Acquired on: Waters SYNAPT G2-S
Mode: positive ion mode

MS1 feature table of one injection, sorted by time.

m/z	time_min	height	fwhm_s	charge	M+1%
575.2951	5.87	2.7e3	75	-	-
316.1750	5.87	2.3e3	16	-	-
561.2864	5.87	2.1e3	21	-	-
497.1132	5.87	2.0e3	59	-	-
574.2856	5.87	1.3e3	55	-	-
613.2801	5.87	1.2e3	30	-	-
726.3590	5.87	1.1e3	25	-	-
524.2595	5.87	9.5e2	21	-	-
681.3495	5.93	5.5e3	16	-	-
839.0704	5.93	3.6e3	16	-	-
658.8331	5.93	3.3e3	21	2	80
824.1082	5.93	2.8e3	25	-	-
527.5877	5.93	2.5e3	30	3	57
498.2595	5.93	2.3e3	68	-	-
839.2728	5.93	1.8e3	51	-	-
615.3186	5.93	1.6e3	38	-	-
839.5225	5.93	1.4e3	73	-	-
648.3234	5.93	1.2e3	64	-	-
603.2476	5.99	3.7e3	47	-	-
603.8499	5.99	3.0e3	50	-	-
420.0390	5.99	1.9e3	25	-	-
412.5566	5.99	1.6e3	21	-	-
682.3333	5.99	1.1e3	38	-	-
740.3489	5.99	9.3e2	21	-	-
708.3515	6.07	6.7e3	30	-	-
830.1239	6.07	3.1e3	25	-	-
513.2667	6.07	1.4e3	35	-	-
214.9170	6.07	1.3e3	198	-	-
614.2931	6.07	1.1e3	35	-	-
497.6135	6.07	8.9e2	30	-	-
727.3709	6.13	5.6e3	17	-	-
584.2925	6.13	4.6e3	30	-	-
433.2465	6.13	4.0e3	12	-	-
692.3369	6.13	2.0e3	89	-	-
551.2635	6.13	2.0e3	42	-	-
653.3129	6.13	1.8e3	47	-	-
658.3039	6.13	9.8e2	52	-	-
634.3110	6.13	9.3e2	26	-	-
307.8603	6.13	8.9e2	33	-	-
149.9068	6.13	8.1e2	101	-	-
541.2640	6.21	7.9e3	12	-	-
307.0793	6.21	6.3e3	59	-	-
494.0146	6.21	3.8e3	17	-	-
461.0809	6.21	3.6e3	25	-	-
839.3984	6.21	2.4e3	113	-	-
263.1386	6.21	1.8e3	55	-	-
589.2865	6.21	1.4e3	30	-	-
678.3363	6.21	1.1e3	38	-	-
624.3116	6.28	3.6e3	38	-	-
363.2171	6.28	2.3e3	38	-	-
588.2827	6.28	1.3e3	33	-	-
627.3081	6.28	1.2e3	38	-	-
659.3130	6.28	1.1e3	38	-	-
647.3128	6.28	1.0e3	47	-	-
279.8642	6.28	9.9e2	38	-	-
559.2819	6.28	9.8e2	21	-	-
753.3613	6.28	9.0e2	30	-	-
583.3034	6.36	2.6e3	26	-	-
844.6507	6.36	2.4e3	80	-	-
844.5232	6.36	1.5e3	33	-	-
844.7810	6.36	1.4e3	75	-	-
699.3518	6.36	1.4e3	33	-	-
606.2897	6.36	1.2e3	68	-	-
698.3524	6.36	1.2e3	38	-	-
601.2682	6.36	1.2e3	30	-	-
303.1077	6.42	5.4e3	52	-	-
522.2867	6.42	3.0e3	21	-	-
622.3079	6.42	2.9e3	25	1	47
844.4061	6.42	2.0e3	38	-	-
308.0847	6.42	1.9e3	25	-	-
544.2695	6.42	1.8e3	42	-	-
701.3273	6.42	1.7e3	33	-	-
681.3327	6.42	1.7e3	54	-	-
658.3365	6.42	1.4e3	35	-	-
423.2202	6.42	1.3e3	26	-	-
621.2945	6.42	1.2e3	47	-	-
607.3023	6.42	1.0e3	38	-	-
489.2642	6.42	1.0e3	30	-	-
511.2958	6.48	7.1e3	26	2	44
215.1248	6.48	6.9e3	30	-	-
727.3720	6.48	5.6e3	21	-	-
581.2890	6.48	5.0e3	21	-	-
632.3065	6.48	2.4e3	51	-	-
562.2961	6.48	2.0e3	51	-	-
713.3225	6.48	1.9e3	38	-	-
744.1680	6.48	1.8e3	38	-	-
677.3320	6.48	1.6e3	63	-	-
839.2821	6.48	1.4e3	30	-	-
564.2712	6.48	1.3e3	59	-	-
599.2784	6.48	1.2e3	63	-	-
691.3267	6.48	1.1e3	42	-	-
112.9561	6.56	4.0e3	376	-	-
601.3414	6.56	1.9e3	17	-	-
662.3224	6.56	1.7e3	42	-	-
702.3245	6.56	1.6e3	47	-	-
805.3967	6.56	1.1e3	26	-	-
100.9572	6.56	1.1e3	232	-	-
685.0078	6.62	6.8e3	17	3	83
646.3285	6.62	2.5e3	42	-	-
829.0702	6.62	1.9e3	42	-	-
631.2954	6.62	1.6e3	51	-	-
541.2846	6.62	1.5e3	35	-	-
551.2688	6.62	1.3e3	35	-	-
603.2698	6.62	1.3e3	47	-	-
656.3003	6.62	1.2e3	30	-	-
848.4013	6.62	1.1e3	30	-	-
505.7743	6.71	4.9e3	21	2	84
516.7638	6.71	2.3e3	21	-	-
527.7551	6.71	2.2e3	17	-	-
650.3374	6.71	1.9e3	47	-	-
630.3009	6.71	1.7e3	33	-	-
619.3022	6.71	1.5e3	21	-	-
467.2486	6.71	1.1e3	21	-	-
130.9667	6.77	3.0e3	372	-	-
830.1244	6.77	3.0e3	47	-	-
653.7816	6.77	2.4e3	35	2	69
664.1731	6.77	1.4e3	43	-	-
130.0504	6.85	5.7e3	16	-	-
788.1621	6.85	3.1e3	17	-	-
620.3031	6.85	2.9e3	42	2	61
848.4132	6.85	1.7e3	38	-	-
139.9881	6.85	1.7e3	178	-	-
412.5579	6.85	1.7e3	25	-	-
682.3549	6.85	1.6e3	101	-	-
694.3295	6.85	1.4e3	68	-	-
722.3504	6.85	1.4e3	38	-	-
710.3403	6.85	1.4e3	42	-	-
846.0918	6.85	1.2e3	25	-	-
636.3060	6.85	1.2e3	38	-	-
585.2976	6.85	1.2e3	38	-	-
133.0862	6.91	6.5e3	17	-	-
409.1825	6.91	5.8e3	17	-	-
177.1119	6.91	4.6e3	17	-	-
839.0729	6.91	3.4e3	47	-	-
642.2958	6.91	2.2e3	51	-	-
653.2834	6.97	4.2e3	38	1	39
830.9087	6.97	3.4e3	21	-	-
633.3179	6.97	2.5e3	89	-	-
844.3990	6.97	2.0e3	21	2	71
729.3514	6.97	1.9e3	33	-	-
783.3815	6.97	1.5e3	21	-	-
308.0892	6.97	1.5e3	21	-	-
720.3620	6.97	1.1e3	21	-	-
661.3226	7.06	3.2e3	51	-	-
519.2661	7.06	2.6e3	47	-	-
492.2762	7.06	2.2e3	33	-	-
694.3447	7.06	2.1e3	54	-	-
713.3393	7.06	1.7e3	30	-	-
268.9098	7.06	1.5e3	266	-	-
666.3271	7.06	1.5e3	63	-	-
736.3448	7.06	1.4e3	35	-	-
549.2761	7.06	1.1e3	35	-	-
723.3392	7.06	1.0e3	77	-	-
791.3780	7.12	4.9e3	22	-	-
707.3360	7.12	2.3e3	42	-	-
709.3393	7.12	1.8e3	38	-	-
413.2643	7.12	1.5e3	282	-	-
691.3224	7.12	1.2e3	26	-	-
712.4995	7.20	5.0e3	21	-	-
302.1952	7.20	3.4e3	25	-	-
638.3351	7.20	2.9e3	25	-	-
579.2910	7.20	2.6e3	52	-	-
792.9825	7.20	2.5e3	25	-	-
678.3234	7.20	2.1e3	26	-	-
758.3748	7.20	1.9e3	43	-	-
656.3339	7.20	1.5e3	25	-	-
750.3561	7.20	1.5e3	46	-	-
783.8434	7.20	1.3e3	30	-	-
640.3380	7.20	1.2e3	33	-	-
517.5117	7.26	7.3e3	21	-	-
793.1763	7.26	4.5e3	25	-	-
793.3912	7.26	2.6e3	46	-	-
663.3290	7.26	2.4e3	25	-	-
606.8091	7.26	2.3e3	35	-	-
808.3869	7.26	1.9e3	33	-	-
762.3834	7.26	1.5e3	30	-	-
597.3025	7.26	1.4e3	46	-	-
793.3765	7.35	4.3e3	33	-	-
755.3674	7.35	3.3e3	25	-	-
793.5768	7.35	2.2e3	30	-	-
662.3267	7.35	2.2e3	38	-	-
780.3638	7.35	1.2e3	30	-	-
587.9607	7.41	3.6e3	26	-	-
743.3573	7.41	3.0e3	30	-	-
755.5609	7.41	1.9e3	25	-	-
612.2978	7.41	1.5e3	46	-	-
773.3688	7.41	1.3e3	42	-	-
652.3029	7.41	1.3e3	25	-	-
630.3244	7.47	4.7e3	17	-	-
671.3258	7.47	2.9e3	33	-	-
719.3569	7.55	6.9e3	30	-	-
707.6489	7.55	6.8e3	21	-	-
614.5625	7.55	5.1e3	30	-	-
682.3515	7.55	5.1e3	22	-	-
617.3110	7.55	5.0e3	26	1	50
658.3388	7.55	4.9e3	30	-	-
547.2859	7.55	3.7e3	46	-	-
532.2720	7.55	3.6e3	21	-	-
639.3176	7.55	3.4e3	37	-	-
719.4809	7.55	3.3e3	35	-	-
